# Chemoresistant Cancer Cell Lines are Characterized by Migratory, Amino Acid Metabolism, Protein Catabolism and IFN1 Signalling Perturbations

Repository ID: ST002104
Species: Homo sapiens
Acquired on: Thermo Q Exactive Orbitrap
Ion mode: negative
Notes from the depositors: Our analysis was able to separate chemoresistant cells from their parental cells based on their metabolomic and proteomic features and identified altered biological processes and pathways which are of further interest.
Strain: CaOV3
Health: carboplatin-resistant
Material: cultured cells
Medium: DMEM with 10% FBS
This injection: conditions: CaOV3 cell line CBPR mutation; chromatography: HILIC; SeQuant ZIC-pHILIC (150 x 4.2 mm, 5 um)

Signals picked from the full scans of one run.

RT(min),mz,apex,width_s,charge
12.71,628.368,9.8e5,10,-
12.71,486.854,7.1e5,52,-
12.72,222.098,8.3e5,15,-
12.72,272.937,6.0e5,24,-
12.72,418.903,5.5e5,13,-
12.74,513.887,9.0e5,16,-
12.75,135.030,2.6e6,11,-
12.75,475.976,1.4e6,14,-
12.75,286.030,9.6e5,12,-
12.75,168.973,8.2e5,43,-
12.75,820.777,7.4e5,6,-
12.77,513.386,4.1e6,21,-
12.77,438.421,1.9e6,11,-
12.77,725.313,1.7e6,18,-
12.77,520.944,1.5e6,16,-
12.77,681.351,8.3e5,5,-
12.77,189.864,8.3e5,27,-
12.77,522.401,8.1e5,12,-
12.77,586.868,7.5e5,7,-
12.77,754.340,5.7e5,9,-
12.78,625.904,4.4e6,16,1
12.78,497.959,4.0e6,14,-
12.78,586.366,3.6e6,13,-
12.78,559.930,3.1e6,16,-
12.78,555.377,2.4e6,12,-
12.78,943.797,2.1e6,22,-
12.78,491.404,1.7e6,17,-
12.78,572.923,1.3e6,10,-
12.80,396.431,3.0e6,15,-
12.80,374.937,2.4e6,14,2
12.80,433.972,2.0e6,7,-
12.80,466.958,1.7e6,14,2
12.80,581.941,1.7e6,17,-
12.80,387.997,1.5e6,16,-
12.80,650.350,9.0e5,13,-
12.80,831.280,7.5e5,5,-
12.80,851.776,7.4e5,8,-
12.81,533.383,3.8e6,15,-
12.81,672.332,2.2e6,15,-
12.81,486.956,1.8e6,14,-
12.81,301.458,1.7e6,14,-
12.81,405.103,1.5e6,13,-
12.81,606.386,1.3e6,12,-
12.81,427.085,1.1e6,11,-
12.81,619.848,1.1e6,31,-
12.81,220.059,9.9e5,7,-
12.81,712.349,9.0e5,6,-
12.81,573.042,7.6e5,5,-
12.83,480.399,4.1e6,15,-
12.83,321.454,3.6e6,16,-
12.83,639.349,3.0e6,19,-
12.83,701.139,1.7e6,6,-
12.83,592.920,1.3e6,5,-
12.83,566.870,1.0e6,18,-
12.83,798.294,1.0e6,17,-
12.83,480.903,9.3e5,18,-
12.83,467.077,7.4e5,11,-
12.83,687.904,6.7e5,14,-
12.83,508.950,6.7e5,7,-
12.84,603.922,3.6e6,15,-
12.84,619.350,3.1e6,20,-
12.84,460.905,3.0e6,9,-
12.84,392.070,2.4e6,7,-
12.84,449.413,2.3e6,20,-
12.84,354.941,2.2e6,15,2
12.84,427.919,2.1e6,16,2
12.84,502.395,2.1e6,14,-
12.84,544.385,1.9e6,14,-
12.84,343.449,1.7e6,15,-
12.84,469.447,1.4e6,10,-
12.84,778.296,1.3e6,15,-
12.84,383.121,1.2e6,9,-
12.84,380.990,1.2e6,7,-
12.84,608.359,1.2e6,20,-
12.86,391.995,3.6e6,14,-
12.86,407.923,2.7e6,15,2
12.86,348.106,2.1e6,9,-
12.86,692.331,1.6e6,18,-
12.86,533.049,9.4e5,9,-
12.86,539.938,8.8e5,14,-
12.86,538.025,6.5e5,8,-
12.87,566.368,3.8e6,19,-
12.87,342.119,1.7e6,18,-
12.87,233.983,1.5e6,12,-
12.87,416.465,1.5e6,11,-
12.87,454.972,1.4e6,12,-
12.87,745.313,1.3e6,18,-
12.87,522.431,1.3e6,8,-
12.87,498.033,1.2e6,9,-
12.87,639.015,8.2e5,11,-
12.87,424.810,8.0e5,13,-
12.87,163.040,7.8e5,11,-
12.89,409.909,4.5e6,12,-
12.89,127.040,2.0e6,11,-
12.89,590.889,2.0e6,8,-
12.89,370.088,1.8e6,8,-
12.89,385.440,1.4e6,14,-
12.89,431.905,1.1e6,7,-
12.89,432.062,1.1e6,10,-
12.89,396.468,1.1e6,13,-
12.89,203.844,9.5e5,14,-
12.90,151.061,3.7e6,14,-
12.90,335.877,2.7e6,9,-
12.90,449.450,2.1e6,6,-
12.90,692.832,1.5e6,8,-
12.90,297.903,1.5e6,13,-
12.90,440.961,1.4e6,10,-
12.90,462.942,1.2e6,9,-
12.90,601.844,1.2e6,9,-
12.90,533.886,1.1e6,14,-
12.90,564.395,7.8e5,15,-
12.90,443.397,7.7e5,12,-
12.90,639.850,6.9e5,9,-
12.92,356.978,3.6e6,12,-
12.92,244.946,3.0e6,14,-
12.92,908.783,1.8e6,10,-
12.92,422.812,1.4e6,12,-
12.92,537.869,1.4e6,14,-
12.92,145.005,1.3e6,13,-
12.92,390.415,1.1e6,10,-
12.92,337.434,9.5e5,13,-
12.92,473.893,9.4e5,10,-
12.92,431.943,8.8e5,7,-
12.92,357.430,8.1e5,7,-
12.92,228.969,7.6e5,17,-
12.92,461.407,7.4e5,7,-
12.92,357.053,6.9e5,5,-
12.93,251.014,3.6e6,13,-
12.93,378.923,1.9e6,10,-
12.93,548.860,1.9e6,14,-
12.93,313.090,1.7e6,10,-
12.93,502.431,1.7e6,9,-
12.93,568.907,1.5e6,14,-
12.93,495.877,1.1e6,10,-
12.93,597.368,1.0e6,18,-
12.93,145.002,1.0e6,5,-
12.93,335.071,1.0e6,9,-
12.93,206.960,9.7e5,12,-
12.93,303.946,9.3e5,13,-
12.95,242.949,3.6e6,17,-
12.95,145.095,1.4e6,13,-
12.96,652.814,1.6e6,9,-
12.96,410.411,8.1e5,10,-
12.96,164.038,7.4e5,5,-
12.98,105.019,1.6e6,15,-
12.98,145.937,1.5e6,14,-
12.98,144.171,1.5e6,14,-
12.98,274.926,7.4e5,51,-
12.98,290.088,6.0e5,18,-
12.99,948.724,7.3e5,6,-
13.01,1142.617,8.1e5,7,-
13.01,268.909,6.6e5,20,-
13.02,688.134,9.0e5,9,-
13.02,380.889,5.7e5,26,-
13.04,666.279,1.8e6,22,-
13.04,166.054,8.5e5,67,-
13.04,928.714,8.0e5,13,-
13.04,246.898,7.9e5,28,-
13.04,103.412,6.0e5,9,-
13.05,316.726,7.2e5,8,-
13.05,116.934,6.6e5,7,-
13.05,701.475,6.5e5,4,-
13.05,829.796,6.1e5,6,-
13.07,118.897,1.0e6,25,-
13.07,935.762,6.7e5,15,-
13.07,622.816,6.7e5,6,-
13.08,513.328,7.2e5,35,-
13.08,294.958,6.2e5,5,-
13.08,301.767,5.7e5,9,-
13.10,176.071,5.6e5,20,-
13.11,246.942,3.2e6,124,-
13.11,652.822,2.7e6,20,-
13.11,716.129,9.3e5,25,-
13.13,295.769,7.4e5,13,-
13.14,188.957,8.5e5,6,-
13.14,206.836,7.1e5,18,-
13.14,474.860,6.6e5,7,-
13.16,706.298,7.2e5,6,-
13.16,739.765,7.0e5,12,-
13.16,895.363,6.1e5,7,-
13.16,256.236,5.7e5,7,-
13.16,878.206,5.6e5,8,-
13.17,535.859,1.4e6,7,-
13.17,337.897,7.9e5,6,-
13.17,482.877,6.1e5,13,-
13.19,683.438,2.4e6,28,-
13.19,738.111,1.4e6,10,-
13.19,966.761,1.0e6,14,-
13.19,838.055,8.3e5,15,-
13.19,418.903,6.9e5,19,-
13.19,148.983,6.6e5,27,-
13.19,917.721,6.2e5,7,-
13.19,228.969,5.8e5,5,-
13.20,756.804,1.1e6,38,-
13.20,752.767,9.5e5,5,-
13.20,432.870,8.5e5,14,-
13.20,406.916,6.6e5,9,-
13.20,134.973,6.1e5,6,-
13.22,245.043,3.6e6,13,-
13.22,875.731,1.1e6,23,-
13.22,831.770,9.2e5,15,-
13.22,272.937,6.6e5,14,-
13.22,286.890,6.4e5,43,-
13.23,723.456,1.1e6,17,-
13.23,778.789,1.1e6,21,-
13.23,1003.669,1.1e6,17,-
13.23,724.770,9.9e5,10,-
13.23,163.994,6.6e5,18,-
13.23,527.841,6.2e5,12,-
13.23,267.025,6.0e5,5,-
13.25,228.908,1.3e6,20,-
13.25,516.351,1.0e6,23,-
13.25,972.679,9.9e5,25,-
13.25,719.094,8.2e5,11,-
13.26,751.449,8.0e5,11,-
13.26,303.765,7.9e5,20,-
13.26,748.290,7.7e5,7,-
13.28,1142.614,9.6e5,13,-
13.28,485.351,9.2e5,21,-
13.29,228.913,6.8e5,14,-
13.29,695.462,6.7e5,11,-
13.29,689.450,6.6e5,14,-
13.29,358.908,5.8e5,18,-
13.31,746.751,1.2e6,9,-
13.31,379.387,8.1e5,14,-
13.31,505.359,5.5e5,8,-
13.33,666.779,8.6e5,34,-
13.33,878.209,7.3e5,7,-
13.34,758.774,2.3e6,49,-
13.34,560.816,1.3e6,17,-
13.34,745.815,1.1e6,23,-
13.34,294.868,9.9e5,14,-
13.34,661.450,8.7e5,26,-
13.34,285.799,8.5e5,22,-
13.34,331.555,8.0e5,18,-
13.34,948.725,7.7e5,13,-
13.34,203.844,6.0e5,8,-
13.34,278.797,5.6e5,5,-
13.36,230.936,3.2e6,90,-
13.36,739.760,1.5e6,5,-
13.36,655.288,1.2e6,25,-
13.36,123.971,9.0e5,32,-
13.37,769.769,1.9e6,19,-
13.37,704.106,9.4e5,13,-
13.37,710.117,8.6e5,19,-
13.37,653.317,8.0e5,5,-
13.39,935.758,8.9e5,14,-
13.39,860.045,8.0e5,27,-
13.39,315.401,6.9e5,13,-
13.39,600.335,5.9e5,7,-
13.40,988.743,1.1e6,13,-
13.40,527.339,1.1e6,28,-
13.40,168.973,8.9e5,82,-
13.40,959.710,8.4e5,22,-
13.40,349.390,5.7e5,11,-
13.42,622.315,8.9e5,28,-
13.42,648.116,8.3e5,25,-
13.42,283.801,6.3e5,10,-
13.43,188.956,9.1e5,12,-
13.43,301.767,7.6e5,14,-
13.45,164.964,1.3e6,77,-
13.45,928.715,1.2e6,33,-
13.45,895.741,1.1e6,14,-
13.45,1037.653,1.1e6,11,-
13.45,248.021,1.0e6,6,-
13.45,682.121,8.8e5,22,-
13.45,1076.660,7.1e5,23,-
13.45,296.921,6.1e5,17,-
13.46,250.939,4.5e6,150,-
13.46,375.966,9.9e5,15,-
13.46,274.801,8.6e5,61,-
13.46,898.205,6.4e5,7,-
13.46,750.258,6.3e5,10,-
13.46,787.805,6.1e5,19,-
13.46,496.343,5.5e5,6,-
13.48,479.908,1.5e6,22,-
13.48,186.972,1.1e6,30,-
13.48,309.995,7.3e5,13,-
13.49,840.786,9.7e5,34,-
13.49,753.836,8.7e5,18,-
13.49,658.863,8.5e5,13,-
13.49,481.930,7.8e5,16,-
13.49,602.306,6.8e5,9,-
13.49,315.093,6.2e5,7,-
13.51,202.952,1.4e6,55,-
13.51,312.952,9.4e5,20,-
13.51,189.864,8.6e5,79,-
13.51,558.342,6.9e5,43,-
13.51,440.836,5.7e5,23,-
13.52,574.881,1.3e6,16,-
13.52,552.899,1.2e6,9,-
13.52,367.104,9.6e5,12,-
13.52,388.906,9.4e5,17,-
13.52,278.797,7.4e5,18,-
13.52,718.695,6.2e5,8,-
13.52,384.935,6.0e5,12,-
13.54,580.931,1.4e6,7,-
13.54,119.035,1.4e6,21,-
13.54,280.963,1.0e6,18,-
13.54,700.855,9.8e5,10,-
13.54,803.744,6.9e5,13,-
13.55,496.948,2.3e6,17,-
13.55,468.917,1.2e6,18,-
13.55,307.002,9.6e5,14,-
13.55,516.351,9.0e5,7,-
13.55,703.823,8.6e5,28,-
13.55,152.978,6.8e5,11,-
13.55,915.749,6.1e5,11,-
13.55,303.765,5.6e5,18,-
13.57,161.045,3.8e6,21,-
13.57,185.868,3.5e6,73,-
13.57,245.027,1.4e6,14,-
13.57,547.827,1.3e6,68,-
13.57,490.899,1.1e6,18,-
13.57,214.991,1.1e6,16,-
13.57,616.872,9.9e5,24,-
13.57,342.963,9.6e5,21,-
13.57,510.908,9.5e5,14,-
13.57,647.872,8.7e5,18,-
13.57,474.860,7.4e5,20,-
13.57,272.906,6.7e5,32,-
13.58,153.017,4.4e6,18,-
13.58,143.035,2.4e6,16,-
13.58,139.001,2.1e6,19,-
13.58,364.945,1.5e6,16,-
13.58,474.966,1.4e6,17,-
13.58,201.038,1.3e6,12,-
13.58,390.984,1.3e6,12,-
13.58,412.966,1.2e6,18,-
13.58,352.945,1.2e6,21,-
13.58,669.855,1.2e6,14,-
13.58,285.020,1.2e6,14,-
13.58,661.833,1.1e6,35,-
13.58,386.926,9.8e5,7,-
13.58,711.846,9.1e5,14,-
13.58,494.870,8.5e5,12,-
13.58,518.930,7.7e5,13,-
13.58,322.934,6.3e5,14,-
13.60,113.024,2.8e6,20,-
13.60,107.934,1.8e6,79,-
13.60,112.985,1.5e6,23,-
13.60,101.024,1.4e6,16,-
13.60,1182.629,1.3e6,14,-
13.60,521.898,1.3e6,20,-
13.60,627.863,1.3e6,7,-
13.60,320.955,8.4e5,15,-
13.60,1056.650,8.2e5,16,-
13.60,648.119,6.5e5,5,-
13.60,298.973,6.5e5,11,-
13.60,364.059,5.6e5,9,-
13.61,563.890,1.3e6,17,-
13.61,560.817,1.2e6,5,-
13.61,845.227,1.1e6,43,-
13.61,310.973,6.3e5,15,-
13.63,250.093,2.0e6,13,-
13.63,437.917,1.7e6,16,-
13.63,216.970,1.4e6,18,-
13.63,516.852,8.4e5,12,-
13.63,228.889,7.5e5,8,-
13.63,188.908,6.6e5,8,-
13.64,302.085,1.6e6,14,-
13.64,131.035,1.4e6,16,-
13.64,1142.615,1.3e6,24,-
13.64,426.924,1.1e6,18,-
13.64,149.045,9.8e5,14,-
13.64,605.881,8.7e5,14,-
13.64,228.913,7.1e5,6,-
13.64,585.872,6.1e5,17,-
13.66,710.117,9.7e5,9,-
13.66,919.695,9.6e5,15,-
13.66,258.981,9.0e5,16,-
13.66,1160.630,8.5e5,15,-
13.66,1089.633,7.7e5,26,-
13.66,402.372,6.2e5,11,-
13.67,390.077,7.9e5,18,-
13.67,340.944,7.1e5,21,-
13.67,1016.674,6.7e5,8,-
13.67,513.328,6.2e5,8,-
13.69,611.323,9.5e5,19,-
13.69,898.211,7.8e5,15,-
13.70,652.789,3.0e6,27,-
13.70,558.948,7.9e5,21,-
13.70,485.351,6.7e5,13,-
13.72,1015.672,1.2e6,12,-
13.72,87.009,1.1e6,12,-
13.72,379.086,9.6e5,21,-
13.72,116.934,8.1e5,42,-
13.72,542.008,7.0e5,9,-
13.72,724.772,5.5e5,11,-
13.73,792.242,1.2e6,35,-
13.73,252.388,1.2e6,16,3
13.73,682.122,1.0e6,5,-
13.75,114.936,1.5e6,84,-
13.75,167.021,8.1e5,15,-
13.75,463.368,6.6e5,7,-
13.75,644.298,6.1e5,12,-
13.75,471.438,6.1e5,7,-
13.75,442.889,6.0e5,22,-
13.75,509.489,5.6e5,7,-
13.76,194.868,3.4e6,80,-
